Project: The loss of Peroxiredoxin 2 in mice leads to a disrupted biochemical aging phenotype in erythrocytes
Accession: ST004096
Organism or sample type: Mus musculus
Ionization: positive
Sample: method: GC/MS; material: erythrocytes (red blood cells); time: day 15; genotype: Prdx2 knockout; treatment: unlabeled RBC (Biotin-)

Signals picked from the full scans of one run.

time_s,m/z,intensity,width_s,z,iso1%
328,112.2,1.4e5,1,-,-
328,127.1,1.3e5,1,-,-
328,125.3,8.0e4,2,-,-
328,128.0,7.5e4,1,-,-
328,57.1,6.8e4,2,-,-
328,86.2,1.6e5,2,-,-
328,55.2,6.8e4,2,-,-
329,65.9,7.2e4,1,-,-
329,211.1,1.6e5,1,1,25
330,210.1,6.5e4,1,-,-
330,281.1,1.6e5,3,1,31
331,130.8,7.6e4,1,-,-
332,206.7,1.9e5,2,-,-
332,70.0,6.5e4,2,-,-
332,102.2,9.3e4,1,-,-
332,146.2,1.9e5,2,-,-
332,114.2,1.1e5,2,-,-
332,84.2,8.2e4,1,-,-
332,190.2,6.6e4,1,-,-
332,176.2,6.5e4,2,-,-
333,280.9,1.0e5,2,-,-
334,392.2,1.8e5,2,1,28
334,336.3,2.8e5,1,-,-
334,191.0,2.5e5,1,-,-
334,192.1,2.1e5,1,-,-
334,208.1,2.1e5,2,-,-
334,193.0,1.2e5,2,-,-
334,172.2,9.2e4,1,-,-
334,211.1,8.4e4,1,-,-
334,232.4,6.9e4,1,-,-
334,252.0,2.3e5,1,-,-
334,188.2,2.2e5,1,-,-
334,209.1,2.2e5,1,1,18
334,168.0,2.2e5,1,-,-
334,206.2,1.6e5,2,-,-
334,133.2,1.6e5,1,-,-
334,59.1,1.5e5,1,-,-
334,216.2,1.4e5,1,-,-
334,131.1,1.3e5,1,-,-
334,151.0,1.1e5,1,-,-
334,231.5,1.0e5,1,-,-
334,218.3,9.9e4,1,-,-
334,174.1,9.6e4,1,-,-
334,158.1,9.0e4,1,-,-
334,103.1,8.1e4,1,-,-
334,132.5,7.2e4,1,-,-
334,119.1,7.1e4,1,-,-
334,145.2,6.8e4,1,-,-
334,265.0,6.3e4,1,-,-
335,146.4,2.3e5,1,-,-
335,190.2,9.6e4,1,-,-
335,116.9,7.8e4,2,-,-
335,58.1,6.6e4,2,-,-
336,96.0,7.7e4,2,-,-
336,146.6,1.4e5,1,-,-
336,66.7,8.3e4,2,-,-
338,58.5,6.7e4,2,-,-
338,131.2,2.0e5,1,-,-
338,221.2,1.8e5,2,-,-
338,146.1,1.7e5,2,-,-
338,133.4,1.2e5,1,-,-
338,58.1,1.1e5,2,-,-
338,243.2,1.1e5,1,1,18
338,152.0,9.1e4,1,-,-
338,105.2,8.8e4,1,-,-
338,267.2,8.7e4,1,-,-
338,173.0,8.6e4,1,-,-
338,145.1,8.2e4,3,-,-
338,70.1,7.9e4,2,-,-
338,104.1,7.3e4,1,-,-
339,149.1,2.8e5,1,-,-
339,133.1,2.5e5,2,1,10
339,177.2,1.7e5,1,-,-
339,266.2,1.2e5,2,-,-
339,220.9,1.2e5,2,-,-
339,242.2,1.2e5,1,-,-
339,150.0,9.8e4,1,-,-
339,144.2,7.8e4,1,-,-
339,168.2,7.5e4,1,1,21
339,170.1,6.6e4,1,-,-
339,100.1,2.2e5,1,1,15
339,59.1,1.5e5,1,1,11
339,71.3,1.3e5,2,-,-
339,56.1,7.2e4,3,-,-
339,265.1,6.8e4,1,-,-
339,76.1,1.8e5,2,-,-
339,191.1,1.5e5,2,-,-
341,96.1,1.1e5,1,-,-
341,120.2,6.6e4,2,-,-
342,56.1,2.3e5,1,-,-
342,239.0,7.1e4,2,-,-
342,392.2,1.6e5,1,1,15
342,193.1,8.2e4,4,-,-
342,98.1,7.2e4,1,-,-
342,99.4,8.1e4,2,-,-
343,100.1,2.5e5,1,1,14
343,188.2,1.2e5,1,-,-
343,66.0,8.5e4,2,-,-
344,143.6,7.1e4,2,-,-
344,144.2,2.4e5,1,-,-
344,145.3,1.0e5,2,-,-
345,100.1,8.5e4,2,-,-
345,202.2,1.2e5,2,-,-
345,130.4,1.2e5,2,-,-
345,174.4,6.5e4,1,-,-
345,173.8,6.8e4,1,-,-
346,147.6,2.0e5,1,-,-
346,145.8,6.3e4,2,-,-
346,198.1,8.1e4,2,-,-
347,76.0,1.0e5,2,-,-
347,146.2,9.8e4,5,-,-
347,149.1,9.2e4,4,-,-
348,210.3,1.1e5,1,-,-
348,209.1,1.1e5,1,-,-
348,194.9,6.9e4,1,-,-
348,281.1,1.8e5,2,1,31
348,255.2,1.7e5,1,-,-
348,227.2,1.2e5,2,-,-
348,135.1,7.1e4,1,-,-
348,120.0,6.9e4,6,-,-
348,133.0,1.2e5,3,-,-
348,243.2,7.5e4,1,-,-
348,254.7,7.1e4,2,-,-
349,190.9,6.7e4,1,-,-
349,187.9,8.6e4,4,-,-
349,74.0,2.2e5,1,-,-
349,173.2,2.0e5,2,-,-
350,253.3,1.6e5,1,-,-
350,56.1,6.5e4,1,-,-
351,191.1,1.8e5,1,-,-
351,146.6,2.1e5,3,-,-
351,193.1,1.0e5,2,-,-
352,205.9,7.2e4,3,-,-
353,68.9,1.2e5,2,-,-
353,120.0,7.1e4,3,-,-
354,281.2,8.7e4,5,-,-
354,96.2,7.8e4,1,-,-
354,206.2,7.0e4,2,-,-
355,76.2,9.4e4,4,-,-
355,145.7,8.4e4,2,-,-
355,193.2,8.1e4,2,-,-
356,146.4,1.2e5,2,-,-
356,191.1,8.7e4,2,-,-
356,212.3,6.3e4,2,-,-
357,193.0,8.1e4,3,-,-
358,98.2,6.6e4,2,-,-
359,117.1,6.6e4,2,-,-
359,96.0,9.8e4,1,-,-
359,131.1,1.9e5,2,-,-
359,100.0,1.4e5,2,-,-
359,172.1,1.3e5,1,-,-
359,87.1,9.4e4,2,-,-
359,187.2,7.0e4,1,-,-
360,72.2,2.9e5,3,-,-
360,188.3,2.4e5,2,-,-
360,66.1,2.4e5,2,-,-
360,145.5,1.8e5,2,-,-
360,99.0,1.7e5,1,-,-
360,59.1,1.5e5,2,-,-
360,79.1,1.2e5,1,-,-
360,57.1,1.1e5,1,-,-
360,132.1,9.7e4,1,-,-
360,78.1,9.4e4,1,-,-
360,71.1,9.1e4,2,-,-
360,130.1,1.7e5,2,-,-
360,173.1,1.2e5,1,-,-
360,70.0,6.6e4,3,-,-
360,58.1,7.9e4,4,-,-
360,56.1,9.2e4,2,-,-
360,120.1,6.8e4,2,-,-
361,209.1,9.6e4,2,1,19
361,76.0,9.5e4,10,-,-
362,192.2,2.8e5,1,-,-
362,191.1,1.7e5,3,-,-
362,163.1,1.2e5,1,-,-
362,206.5,1.3e5,1,-,-
362,71.8,8.4e4,2,-,-
363,179.2,9.0e4,1,1,20
363,105.1,7.7e4,1,-,-
363,84.1,9.1e4,2,-,-
363,135.1,7.4e4,2,-,-
363,86.2,8.0e4,1,-,-
364,146.5,1.5e5,1,-,-
366,191.1,1.2e5,2,-,-
367,267.0,8.2e4,1,-,-
367,281.1,1.2e5,5,-,-
368,216.2,9.3e4,2,1,18
368,56.2,1.3e5,2,-,-
368,58.2,9.8e4,2,-,-
368,99.3,2.6e5,1,-,-
369,128.2,1.8e5,1,-,-
369,115.1,1.7e5,2,-,-
369,114.2,1.0e5,1,-,-
369,169.6,1.5e5,1,-,-
369,96.2,9.8e4,1,-,-
369,127.7,7.4e4,2,-,-
369,201.2,7.6e4,1,-,-
370,117.0,1.2e5,1,-,-
372,89.9,1.6e5,1,-,-
372,144.1,1.2e5,3,-,-
372,252.2,1.2e5,2,-,-
372,306.6,1.1e5,1,-,-
372,219.2,9.7e4,2,-,-
372,278.4,8.6e4,1,-,-
372,95.2,7.2e4,1,-,-
372,67.2,6.6e4,1,-,-
372,309.9,2.9e5,2,-,-
372,114.1,2.9e5,1,-,-
372,69.0,2.8e5,1,-,-
372,180.1,2.7e5,1,-,-
372,178.2,2.6e5,2,-,-
372,87.1,2.6e5,2,-,-
372,289.3,2.6e5,2,-,-
372,164.1,2.5e5,1,-,-
372,175.1,2.5e5,1,-,-
372,85.1,2.5e5,1,-,-
372,166.0,2.4e5,1,-,-
372,188.0,2.4e5,1,-,-
372,176.1,2.2e5,1,-,-
372,56.1,2.1e5,2,-,-
372,308.0,2.1e5,1,-,-
372,66.1,1.8e5,1,-,-
372,254.1,1.7e5,1,-,-
372,280.0,1.6e5,1,-,-
372,309.2,1.5e5,1,-,-
372,287.0,1.5e5,1,-,-
372,239.2,1.4e5,1,1,20
372,202.5,1.2e5,2,-,-
372,112.8,1.2e5,1,-,-
372,51.2,1.2e5,1,-,-
372,266.0,1.2e5,2,-,-
372,101.0,1.2e5,1,-,-
372,277.7,1.1e5,2,-,-
372,288.0,1.1e5,1,-,-
372,288.7,1.1e5,1,-,-
372,64.2,1.0e5,1,-,-
372,84.1,9.8e4,2,-,-
372,125.6,9.5e4,1,-,-
372,265.3,9.1e4,2,-,-
372,52.1,9.1e4,2,-,-
372,96.2,8.0e4,1,-,-
372,109.0,7.1e4,1,-,-
372,238.1,7.1e4,1,-,-
372,305.8,6.8e4,1,-,-
372,178.0,3.0e5,1,-,-
372,203.3,2.6e5,1,-,-
372,60.1,2.6e5,1,-,-
372,268.1,2.6e5,1,-,-
372,291.2,2.4e5,1,-,-
372,64.7,2.1e5,2,-,-
372,130.0,2.1e5,2,-,-
372,129.2,2.1e5,1,-,-
372,150.1,2.0e5,1,-,-
372,79.0,1.8e5,1,-,-
372,143.1,1.5e5,1,-,-
372,63.1,1.5e5,1,-,-
372,266.3,1.5e5,1,-,-
372,161.0,1.5e5,1,-,-
372,219.9,1.2e5,1,-,-
372,187.0,1.2e5,1,-,-
372,86.1,1.2e5,1,-,-
372,174.4,1.2e5,1,-,-
372,126.2,1.2e5,1,-,-
372,113.3,1.1e5,2,-,-
372,53.1,1.1e5,2,-,-
372,305.2,1.0e5,1,-,-
372,62.1,9.6e4,1,-,-
372,108.0,9.5e4,1,-,-
372,88.2,9.3e4,2,-,-
372,159.1,8.6e4,1,-,-
372,54.1,8.4e4,1,-,-
372,99.0,7.6e4,2,-,-
372,67.0,6.9e4,2,-,-
372,83.1,6.7e4,2,-,-
372,159.4,6.7e4,2,-,-
373,158.2,2.2e5,1,-,-
373,143.5,7.5e4,2,-,-
373,126.9,2.1e5,1,-,-
374,160.2,1.8e5,2,-,-
374,128.2,1.8e5,1,-,-
374,100.1,1.9e5,2,-,-
374,78.2,6.9e4,2,-,-
374,170.9,1.1e5,1,-,-
374,169.5,7.3e4,2,-,-
375,301.3,6.9e4,2,-,-
375,297.7,6.8e4,1,-,-
376,211.1,7.6e4,1,-,-
379,280.8,7.1e4,3,-,-
379,133.1,1.2e5,2,-,-
379,188.2,9.6e4,2,-,-
379,58.1,6.5e4,2,-,-
380,189.2,1.9e5,1,-,-
380,221.2,1.0e5,1,-,-
380,150.1,9.0e4,1,-,-
380,149.1,8.0e4,1,-,-
380,190.3,7.0e4,2,-,-
380,131.0,6.9e4,3,-,-
380,191.1,8.8e4,2,-,-
380,262.9,6.9e4,1,-,-
380,146.4,1.3e5,4,-,-
382,169.3,1.6e5,1,-,-
382,148.3,1.1e5,2,-,-
382,209.1,1.1e5,1,1,11
383,158.2,1.1e5,1,-,-
383,69.2,7.5e4,2,-,-
383,206.7,1.6e5,1,-,-
384,131.3,6.6e4,3,-,-
385,151.2,8.8e4,2,-,-
385,193.0,6.5e4,2,-,-
385,316.1,2.4e5,1,1,26
385,266.3,1.1e5,2,-,-
385,192.2,1.1e5,2,-,-
385,191.0,8.2e4,2,-,-
385,96.1,6.3e4,1,-,-
385,77.1,2.8e5,2,-,-
385,151.0,1.5e5,2,-,-
385,155.2,8.6e4,1,-,-
385,174.1,7.6e4,1,-,-
385,100.2,7.1e4,2,-,-
385,283.1,6.4e4,1,-,-
386,71.3,8.6e4,2,-,-
386,146.5,1.1e5,3,-,-
386,429.3,8.2e4,2,-,-
386,216.3,7.5e4,1,-,-
386,141.4,2.6e5,1,-,-
386,59.2,1.2e5,1,-,-
386,140.3,1.1e5,1,-,-
386,66.2,7.9e4,2,-,-
387,188.3,8.7e4,3,-,-
387,223.2,7.0e4,1,-,-
387,69.0,2.4e5,2,-,-
387,98.1,2.2e5,2,-,-
387,68.1,2.0e5,1,-,-
387,54.3,1.1e5,2,-,-
387,84.1,1.1e5,2,-,-
387,96.2,1.1e5,2,-,-
387,195.2,1.1e5,1,1,12
387,110.4,8.6e4,2,-,-
387,55.2,8.3e4,2,-,-
387,193.2,7.2e4,1,-,-
387,206.0,6.6e4,2,-,-
387,67.1,6.3e4,2,-,-
388,72.2,2.3e5,1,-,-
388,70.1,1.3e5,2,-,-
388,57.1,1.1e5,1,-,-
388,54.1,6.3e4,1,-,-
388,429.1,2.6e5,1,-,-
388,325.1,2.6e5,1,1,28
388,430.2,1.2e5,1,-,-
388,209.2,1.2e5,1,-,-
388,58.1,7.3e4,3,-,-
388,340.2,1.2e5,2,-,-
389,74.2,1.1e5,4,-,-
389,192.2,9.0e4,2,-,-
390,173.8,1.8e5,1,-,-
390,249.0,1.1e5,1,-,-
390,248.0,9.0e4,2,-,-
390,86.1,8.8e4,4,-,-
390,283.0,7.3e4,2,-,-
390,175.2,8.8e4,1,-,-
392,282.2,1.4e5,2,1,26
392,282.4,1.5e5,2,1,25
392,209.1,1.4e5,2,-,-
392,267.2,1.2e5,1,1,18
392,76.6,7.9e4,2,-,-
392,97.0,7.7e4,2,-,-
393,213.2,9.4e4,2,-,-
393,96.2,9.1e4,1,-,-
393,125.0,7.7e4,2,-,-
393,206.3,1.2e5,1,-,-
393,170.2,6.3e4,1,-,-
393,55.1,7.4e4,2,-,-
393,148.1,1.7e5,2,-,-
393,149.1,1.2e5,2,1,13
393,146.5,8.9e4,3,-,-
393,133.1,8.2e4,5,-,-
393,59.0,7.6e4,2,-,-
394,76.1,9.8e4,5,-,-
395,298.8,6.8e4,2,-,-
395,146.0,9.6e4,6,-,-
395,115.1,7.2e4,1,-,-
395,281.1,1.4e5,2,-,-
395,193.1,9.0e4,1,-,-
396,209.1,9.6e4,3,-,-
397,68.7,1.0e5,2,-,-
397,299.2,7.4e4,1,1,33
398,188.2,6.3e4,2,-,-
398,193.0,8.1e4,2,-,-
399,466.2,1.1e5,1,1,25
399,281.3,1.6e5,3,-,-
399,149.0,7.8e4,2,-,-
399,209.0,7.6e4,2,-,-
399,281.1,1.2e5,3,-,-
399,145.6,7.1e4,1,-,-
399,205.5,7.0e4,2,-,-
402,299.1,6.7e4,1,-,-
404,66.1,7.3e4,1,-,-
404,146.7,1.9e5,1,-,-
405,71.9,1.4e5,4,-,-
405,322.1,7.7e4,1,-,-
